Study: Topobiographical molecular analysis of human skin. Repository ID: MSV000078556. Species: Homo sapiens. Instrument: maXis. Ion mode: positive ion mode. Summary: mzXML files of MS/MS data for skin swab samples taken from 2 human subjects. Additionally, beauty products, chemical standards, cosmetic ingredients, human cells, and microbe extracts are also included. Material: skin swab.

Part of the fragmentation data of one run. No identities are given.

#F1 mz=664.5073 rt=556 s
peak_mz	116.995	173.011	264.929	342.953	364.847	411.026	655.470	655.958	656.477	657.947	660.958	661.008	661.081	661.302	661.459	661.927	661.982	662.088
norm. int.	86	75	49	52	69	51	70	92	49	52	100	90	72	52	54	62	82	42

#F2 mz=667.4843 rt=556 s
peak_mz	173.014	231.007	295.924	300.974	310.040	322.919	364.839	402.225	602.986	630.920	655.937	657.969	663.017	663.976	664.472	664.977	665.033	665.471
norm. int.	20	14	11	12	14	11	13	10	10	10	12	12	17	100	87	41	26	26

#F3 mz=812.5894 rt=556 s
peak_mz	115.017	116.995	173.013	174.991	232.984	283.034	284.038	364.840	365.846	502.938	808.039	808.880	808.965	809.048	809.461	809.962	810.461	810.965
norm. int.	19	10	23	9	10	72	29	34	14	11	16	9	100	30	76	67	29	29

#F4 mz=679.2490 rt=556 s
peak_mz	116.995	232.986	270.009	283.034	284.039	336.833	337.836	360.942	364.842	365.840	366.842	477.001	477.990	479.013	663.927	676.062	676.931	677.065
norm. int.	3	3	3	41	8	50	15	3	100	27	4	4	3	4	3	19	8	24

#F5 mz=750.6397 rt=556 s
peak_mz	111.000	162.976	227.017	256.029	283.035	309.030	310.030	311.042	397.061	715.005	746.047	746.954	747.054	747.933	747.989	748.054	748.907	749.054
norm. int.	23	27	31	21	82	100	45	24	24	27	43	39	79	27	29	78	22	28

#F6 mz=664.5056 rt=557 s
peak_mz	115.019	173.012	174.018	231.007	232.984	269.031	368.955	655.470	655.970	656.471	657.934	658.936	660.953	660.995	661.933	662.015	662.472	662.947
norm. int.	99	44	30	49	52	53	32	100	82	91	49	42	60	43	48	57	37	53

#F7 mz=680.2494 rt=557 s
peak_mz	116.998	173.018	283.036	284.038	336.832	337.836	360.947	362.956	364.841	365.842	366.847	378.939	645.947	676.069	676.931	677.067	677.918	678.066
norm. int.	5	5	26	13	67	9	4	4	100	34	3	4	4	11	6	12	5	5

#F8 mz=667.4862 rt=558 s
peak_mz	115.018	116.997	173.014	174.991	232.983	347.002	364.842	655.466	655.970	656.473	657.953	658.443	663.027	663.977	664.477	664.976	665.482	665.985
norm. int.	8	5	11	4	3	4	4	10	12	4	8	4	4	100	85	50	23	5

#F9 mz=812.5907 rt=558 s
peak_mz	116.021	116.998	173.014	174.989	232.988	254.952	283.038	284.039	364.842	365.842	801.471	808.037	808.962	809.038	809.467	809.967	810.464	810.969
norm. int.	5	11	21	9	8	6	34	11	100	17	6	17	63	28	67	46	17	12

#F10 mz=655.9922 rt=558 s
peak_mz	173.012	226.944	232.984	266.940	283.037	296.936	307.014	309.031	310.030	336.834	337.836	360.943	378.944	400.906	651.987	652.988	653.923	653.998
norm. int.	35	15	18	17	26	18	28	100	34	29	17	23	47	37	29	37	19	25

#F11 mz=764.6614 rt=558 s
peak_mz	104.985	132.975	145.994	174.993	203.005	227.061	283.035	364.837	365.842	484.870	747.059	760.932	761.714	761.961	762.075	762.460	762.938	762.980
norm. int.	16	10	13	11	11	10	100	13	12	10	12	33	11	17	13	14	17	10

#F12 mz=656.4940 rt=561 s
peak_mz	115.018	173.014	213.977	231.008	232.987	271.974	307.014	308.015	309.029	310.031	336.825	337.836	378.941	400.907	411.026	652.989	654.004	654.979
norm. int.	29	35	13	18	14	15	18	19	100	18	16	17	15	30	15	37	27	38

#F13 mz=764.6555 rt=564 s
peak_mz	121.003	147.965	164.215	220.964	222.971	260.038	260.934	283.036	284.039	291.714	310.972	336.831	482.305	700.920	751.006	762.045	762.541	762.983
norm. int.	13	7	7	8	7	8	7	100	20	7	11	17	7	7	8	12	7	8

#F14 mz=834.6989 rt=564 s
peak_mz	100.977	121.002	174.991	238.995	283.043	309.031	310.032	311.046	311.078	336.826	391.907	524.922	537.934	830.937	831.961	832.027	832.951	832.989
norm. int.	10	11	15	10	9	100	28	13	10	12	10	9	15	15	14	13	12	14

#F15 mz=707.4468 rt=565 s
peak_mz	134.891	188.870	242.902	260.899	261.902	262.912	309.029	310.034	311.046	323.034	364.843	365.846	366.848	376.933	468.952	469.959	704.994	705.062
norm. int.	2	3	3	51	10	3	6	3	3	5	100	22	3	3	8	4	2	3

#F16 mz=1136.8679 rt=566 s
peak_mz	106.999	108.976	121.003	269.047	307.016	308.030	309.030	310.032	311.042	320.976	335.021	364.839	792.958	814.903	1131.943	1132.844	1134.854	1134.955
norm. int.	2	2	2	2	2	2	100	21	4	2	2	3	2	2	2	2	2	2

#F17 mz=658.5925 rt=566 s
peak_mz	255.032	271.973	283.035	307.017	308.021	309.030	310.031	311.041	365.838	400.906	401.909	458.997	460.007	601.974	641.045	655.976	656.045	656.951
norm. int.	8	8	9	12	16	100	19	11	9	13	13	13	8	10	11	12	13	27

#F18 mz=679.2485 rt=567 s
peak_mz	105.952	121.004	283.038	336.834	337.832	364.843	365.846	366.845	367.852	376.925	378.945	382.833	663.917	674.990	676.061	676.968	676.983	677.026
norm. int.	2	2	6	53	14	100	18	3	3	2	5	3	2	2	2	3	5	3

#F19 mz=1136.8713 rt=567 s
peak_mz	109.011	154.974	160.968	218.994	269.039	309.031	310.032	311.037	316.917	336.835	337.056	380.887	643.407	792.911	1131.923	1133.906	1134.816	1134.981
norm. int.	2	2	2	3	2	100	30	3	5	3	2	3	2	2	3	3	3	2

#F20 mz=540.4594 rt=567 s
peak_mz	98.965	104.984	112.970	126.974	128.949	164.995	174.969	175.975	192.965	210.963	211.966	212.967	250.051	270.042	336.842	492.083	504.067	522.064
norm. int.	11	16	10	6	18	10	13	6	34	100	28	5	16	6	6	7	8	15

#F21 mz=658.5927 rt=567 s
peak_mz	95.008	104.988	194.976	227.019	255.024	307.015	308.017	309.030	310.029	311.043	400.909	458.993	462.390	641.059	655.966	656.038	656.950	657.011
norm. int.	9	6	6	9	11	17	8	100	19	8	15	11	6	15	12	7	21	7

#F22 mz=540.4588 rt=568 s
peak_mz	98.965	100.978	112.967	118.987	128.950	132.993	149.012	174.971	192.967	208.943	210.964	211.966	260.901	505.014	522.064	523.073	524.058	538.001
norm. int.	7	10	13	7	9	10	7	11	38	7	100	34	7	7	22	7	7	7

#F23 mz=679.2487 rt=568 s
peak_mz	126.985	209.001	283.034	285.035	334.943	336.832	337.836	362.956	364.842	365.846	365.922	366.847	675.976	676.061	676.895	676.932	677.017	677.073
norm. int.	2	2	3	2	3	44	12	2	100	21	2	2	2	3	2	3	6	4

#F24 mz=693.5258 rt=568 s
peak_mz	173.014	174.989	255.023	256.029	292.971	298.034	309.028	376.929	380.801	684.480	684.964	688.972	689.960	690.955	690.971	691.013	691.031	691.463
norm. int.	71	38	98	37	33	41	100	32	59	63	52	32	44	34	67	49	33	44

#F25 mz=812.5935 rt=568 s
peak_mz	115.019	116.995	173.013	174.990	232.985	283.035	284.038	285.033	364.839	386.963	808.037	808.967	809.038	809.467	809.966	810.048	810.471	810.965
norm. int.	19	10	18	8	6	40	15	8	24	6	21	57	20	100	60	11	20	13

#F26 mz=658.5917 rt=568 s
peak_mz	107.879	132.996	146.999	163.016	194.964	231.010	255.034	256.023	271.033	281.019	283.028	309.029	310.032	311.044	459.003	642.056	654.970	656.945
norm. int.	9	7	9	8	9	9	8	9	7	9	7	100	24	20	12	10	10	27

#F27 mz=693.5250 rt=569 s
peak_mz	109.012	116.995	173.014	231.007	255.024	283.033	309.032	336.827	352.790	380.800	381.806	684.470	684.969	689.971	690.086	690.459	690.959	691.966
norm. int.	37	47	65	43	90	43	47	45	39	32	33	80	100	80	43	35	42	49

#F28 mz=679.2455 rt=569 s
peak_mz	226.980	241.005	283.035	284.032	336.833	337.836	342.896	360.948	362.964	364.842	365.845	366.852	644.923	645.936	664.937	676.065	676.953	677.028
norm. int.	3	2	5	2	61	11	4	2	2	100	29	7	3	2	3	5	4	7

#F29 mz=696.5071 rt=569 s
peak_mz	115.020	116.998	156.999	173.015	174.017	208.949	232.989	255.025	309.027	336.827	684.475	684.978	687.443	692.977	693.475	693.975	694.476	694.948
norm. int.	16	7	6	10	8	6	6	8	8	6	7	12	6	100	75	35	16	12

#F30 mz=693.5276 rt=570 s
peak_mz	115.018	116.996	173.015	231.012	255.025	283.035	298.997	309.027	310.969	352.794	380.802	684.462	684.966	685.471	689.972	690.479	690.976	691.975
norm. int.	100	55	80	37	59	29	29	52	33	33	39	75	74	43	57	34	81	64

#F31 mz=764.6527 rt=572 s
peak_mz	121.002	283.034	284.034	285.028	307.013	308.015	364.839	394.029	711.013	747.053	760.046	760.960	761.398	761.936	762.053	762.920	762.976	763.034
norm. int.	4	100	12	5	10	6	3	3	4	4	3	7	3	5	6	6	5	3

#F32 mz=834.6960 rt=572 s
peak_mz	96.989	124.997	138.963	309.028	310.033	311.041	312.047	336.832	337.834	364.841	669.054	829.942	830.929	831.887	831.946	832.012	832.980	833.033
norm. int.	5	5	5	100	17	5	8	24	10	7	7	8	12	9	5	19	9	8

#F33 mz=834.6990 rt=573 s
peak_mz	109.013	147.001	191.028	292.978	307.018	309.030	310.032	311.045	336.832	353.033	634.963	817.014	830.937	831.925	832.010	832.920	832.964	833.018
norm. int.	11	8	6	9	9	100	40	13	25	6	6	8	21	11	12	6	6	15

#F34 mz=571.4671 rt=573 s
peak_mz	107.004	109.016	135.014	149.014	176.951	201.976	208.937	253.011	269.033	271.033	283.036	311.018	336.835	371.011	411.030	412.030	414.043	567.978
norm. int.	10	9	10	11	9	9	9	9	13	9	15	9	27	19	100	34	13	15

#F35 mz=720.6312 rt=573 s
peak_mz	136.986	213.986	231.009	283.035	284.041	285.047	307.011	340.329	378.826	380.807	411.035	425.040	684.023	716.801	716.968	718.046	718.984	719.040
norm. int.	7	11	9	100	16	11	10	7	7	20	8	8	8	8	10	14	10	15

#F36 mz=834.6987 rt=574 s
peak_mz	121.004	122.984	307.015	309.031	310.033	311.041	312.049	336.830	520.958	813.947	830.932	830.956	831.880	831.921	832.024	832.890	832.951	833.021
norm. int.	9	6	6	100	12	13	6	12	5	5	6	5	5	9	17	5	8	13

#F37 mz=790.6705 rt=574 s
peak_mz	95.005	292.948	309.033	310.031	311.042	312.043	336.834	337.842	364.900	523.044	626.064	731.673	759.614	786.957	787.946	788.022	788.943	789.028
norm. int.	25	19	100	43	63	25	46	34	24	23	20	19	21	21	50	19	50	64

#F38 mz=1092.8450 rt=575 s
peak_mz	109.015	111.023	135.007	143.029	146.992	153.003	174.990	189.013	281.024	309.031	310.033	311.040	484.967	730.066	1040.942	1088.877	1089.873	1089.922
norm. int.	4	5	3	4	4	4	3	4	5	100	36	6	3	4	4	6	6	5

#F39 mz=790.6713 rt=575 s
peak_mz	122.977	197.005	260.905	307.016	309.030	310.037	311.045	316.962	336.834	337.830	364.915	502.869	702.752	786.949	787.937	788.027	788.945	789.022
norm. int.	10	10	9	16	100	30	17	9	23	10	13	11	11	10	10	16	17	10

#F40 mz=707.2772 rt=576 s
peak_mz	138.011	173.086	215.053	254.959	260.999	267.053	283.148	309.153	310.158	311.167	364.989	365.994	366.996	367.996	419.081	441.188	703.346	704.337
norm. int.	2	3	2	2	2	3	2	9	6	3	100	30	5	3	2	2	4	4

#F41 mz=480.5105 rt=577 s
peak_mz	102.086	114.088	116.108	141.114	155.177	192.942	196.114	256.260	283.239	311.281	315.014	315.289	337.106	366.133	371.005	394.816	465.371	480.513
norm. int.	8	6	6	12	6	7	7	10	6	6	6	6	8	7	6	6	10	100

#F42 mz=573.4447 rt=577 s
peak_mz	117.092	119.088	152.077	177.085	195.163	257.219	261.111	261.141	269.243	270.985	322.132	335.288	337.104	365.135	366.139	398.387	537.484	573.447
norm. int.	9	8	9	9	8	8	25	8	8	8	8	9	24	34	8	8	8	100

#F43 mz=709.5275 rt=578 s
peak_mz	141.107	261.112	273.261	309.278	310.279	311.286	312.295	337.098	365.135	366.138	367.142	368.145	705.551	706.976	707.279	707.577	708.009	709.532
norm. int.	2	1	1	20	2	2	1	2	100	35	4	2	1	2	1	11	2	7

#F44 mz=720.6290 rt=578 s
peak_mz	105.032	107.084	133.085	233.201	254.217	283.262	284.264	307.263	309.277	310.284	365.139	381.113	397.391	717.521	718.493	718.616	719.032	720.634
norm. int.	10	8	6	6	6	88	28	17	9	8	7	7	7	11	7	15	7	100

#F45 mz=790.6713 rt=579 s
peak_mz	123.118	267.163	272.193	297.230	308.205	309.276	309.326	310.278	311.289	345.227	367.223	515.713	704.469	784.041	787.570	788.549	788.647	790.674
norm. int.	6	5	5	5	5	56	5	16	7	5	5	5	6	5	5	5	7	100

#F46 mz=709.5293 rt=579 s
peak_mz	227.200	261.105	309.277	310.279	311.288	365.134	366.137	367.142	706.566	707.577	709.537
norm. int.	3	1	15	5	1	100	27	7	1	8	9

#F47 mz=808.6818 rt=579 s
peak_mz	193.121	214.192	283.260	284.264	285.272	289.235	309.273	322.253	365.134	397.379	413.216	535.478	547.452	791.645	792.587	806.551	806.675	808.683
norm. int.	6	7	100	19	7	5	7	6	8	5	7	7	6	7	5	11	6	97

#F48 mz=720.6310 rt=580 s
peak_mz	125.131	177.091	283.261	284.264	285.268	307.259	308.265	359.213	377.240	381.103	399.892	408.338	443.325	716.628	717.530	718.547	718.617	720.633
norm. int.	5	7	100	22	12	28	16	7	9	10	5	5	6	7	15	5	32	92

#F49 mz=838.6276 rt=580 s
peak_mz	115.110	173.155	227.197	228.199	269.244	309.277	310.281	311.291	312.289	337.107	662.604	680.613	834.700	835.704	836.602	836.715	837.115	838.632
norm. int.	11	9	35	12	20	100	59	40	12	13	21	10	24	71	10	37	9	46

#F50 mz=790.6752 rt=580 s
peak_mz	95.085	121.040	135.117	168.101	206.140	270.709	309.232	309.276	310.280	311.292	338.111	429.268	741.583	787.589	788.528	788.577	788.660	790.677
norm. int.	6	7	6	7	7	6	7	94	31	15	7	7	10	14	8	15	11	100

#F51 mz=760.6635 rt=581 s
peak_mz	97.102	163.071	232.182	243.174	255.226	259.241	283.261	309.277	323.251	356.922	361.244	365.133	366.137	397.375	593.412	727.586	757.570	760.654
norm. int.	10	8	8	8	12	9	100	49	8	8	8	34	14	13	8	8	14	45

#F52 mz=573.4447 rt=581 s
peak_mz	118.125	139.077	169.103	213.007	226.953	240.160	261.108	261.141	281.248	337.106	365.133	366.146	371.297	555.542	559.447	571.421	571.470	573.451
norm. int.	7	8	7	9	7	8	23	13	13	37	20	20	8	13	7	11	8	100

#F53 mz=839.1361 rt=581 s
peak_mz	115.109	117.089	173.152	175.133	227.202	233.176	309.279	310.284	311.292	312.297	337.108	662.605	815.524	834.705	835.706	836.619	836.715	839.142
norm. int.	21	17	30	29	38	15	72	68	26	18	16	24	14	29	63	15	76	100

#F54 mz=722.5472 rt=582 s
peak_mz	115.111	117.093	173.152	175.132	233.174	283.263	284.266	285.272	307.262	365.136	381.106	714.530	719.511	719.552	720.555	720.634	721.011	722.553
norm. int.	5	10	13	4	5	100	23	5	7	5	7	5	5	7	11	65	6	37

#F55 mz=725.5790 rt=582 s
peak_mz	115.109	117.088	173.152	231.194	233.174	243.186	283.262	284.267	289.232	298.743	299.242	301.221	381.116	722.551	722.638	723.052	723.561	725.587
norm. int.	20	17	38	17	25	17	21	26	20	17	19	26	19	22	25	32	34	100

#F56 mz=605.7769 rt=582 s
peak_mz	117.086	261.110	267.157	298.742	365.135	366.141	429.278	443.837	598.793	600.097	602.091	602.469	602.986	603.490	603.551	603.788	604.137	605.778
norm. int.	9	16	11	15	100	31	10	9	14	9	9	12	9	11	10	12	9	12

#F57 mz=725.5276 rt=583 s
peak_mz	115.112	117.090	173.151	174.154	283.263	337.107	381.105	382.109	693.567	714.540	721.632	722.314	722.551	722.640	723.052	723.204	723.555	725.534
norm. int.	14	11	17	9	18	9	18	12	8	9	12	8	59	11	100	12	41	78

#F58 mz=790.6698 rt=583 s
peak_mz	115.078	117.089	177.107	255.208	289.247	309.277	310.281	311.290	337.103	353.248	365.138	367.209	619.455	787.569	787.677	788.581	788.667	790.675
norm. int.	6	6	7	7	6	100	30	7	13	6	6	6	8	8	8	15	21	80

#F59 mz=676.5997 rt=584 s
peak_mz	109.098	163.075	281.245	283.263	284.263	285.267	307.267	310.272	337.104	338.107	361.234	365.135	366.140	673.499	673.534	674.508	674.595	676.603
norm. int.	4	4	4	24	10	4	3	3	60	18	5	100	17	7	4	5	5	19

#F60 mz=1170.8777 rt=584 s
peak_mz	245.139	255.229	256.232	261.149	281.236	282.247	283.265	297.272	309.277	310.281	333.994	337.084	353.308	365.132	369.804	603.418	1168.898	1170.881
norm. int.	10	100	14	9	10	10	20	10	74	40	9	10	14	22	9	10	10	48

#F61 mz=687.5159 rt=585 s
peak_mz	109.103	133.084	255.228	269.248	283.263	284.269	297.279	309.278	310.282	311.291	401.221	578.492	683.507	684.844	685.518	685.580	686.006	687.522
norm. int.	7	11	25	9	41	9	10	100	34	14	9	10	10	8	16	10	10	63

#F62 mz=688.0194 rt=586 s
peak_mz	119.088	136.123	243.195	255.229	283.264	297.279	309.277	309.366	310.281	312.289	337.236	401.229	411.371	535.321	685.499	686.000	686.505	688.027
norm. int.	5	6	5	17	29	13	100	5	33	7	6	7	8	5	11	8	12	54

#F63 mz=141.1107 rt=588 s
peak_mz	98.072	100.111	112.086	113.091	121.040	121.960	123.116	124.964	126.969	141.113
norm. int.	16	4	37	9	4	5	5	5	4	100

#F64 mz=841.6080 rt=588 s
peak_mz	115.113	117.089	173.155	174.155	175.130	217.188	231.197	233.180	337.100	365.137	830.609	837.561	837.656	838.635	838.806	839.135	839.638	841.612
norm. int.	11	11	14	7	15	7	13	11	6	8	7	7	6	71	9	100	98	78

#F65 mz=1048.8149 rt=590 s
peak_mz	95.089	135.117	175.144	187.146	192.159	273.259	308.268	309.278	309.867	310.283	311.285	328.915	365.131	792.585	793.599	1044.766	1045.811	1048.824
norm. int.	4	4	4	4	6	4	4	100	5	15	6	4	5	6	6	4	5	57

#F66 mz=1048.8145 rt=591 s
peak_mz	107.966	173.155	220.161	261.098	270.250	270.965	309.277	310.284	311.286	335.304	365.134	378.229	392.221	633.447	792.617	1045.251	1046.705	1048.821
norm. int.	6	9	5	5	5	5	100	22	11	5	6	5	5	5	9	5	5	45

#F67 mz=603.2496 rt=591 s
peak_mz	117.089	255.228	261.107	262.106	298.744	309.281	319.185	365.135	365.191	366.137	367.134	598.145	598.441	599.456	599.780	600.094	601.460	601.749
norm. int.	5	8	27	7	6	6	4	100	5	17	6	4	5	6	7	7	4	4

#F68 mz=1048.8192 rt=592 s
peak_mz	121.105	128.954	147.112	235.130	247.242	283.119	309.276	310.276	311.286	312.015	337.105	365.138	451.100	477.847	623.473	1046.729	1046.777	1048.831
norm. int.	8	5	5	5	6	6	100	26	9	6	5	10	5	5	5	8	8	40

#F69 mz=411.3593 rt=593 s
peak_mz	123.938	129.071	143.083	147.081	158.962	159.113	161.019	164.155	171.114	189.128	195.099	214.158	251.042	256.961	260.921	275.262	293.176	411.361
norm. int.	5	5	9	5	5	5	5	5	5	5	5	5	8	7	5	12	6	100

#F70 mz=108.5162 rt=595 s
peak_mz	89.011	91.005	92.003	95.952	98.010	99.019	100.020	101.011	101.954
norm. int.	51	62	73	51	65	54	100	65	54
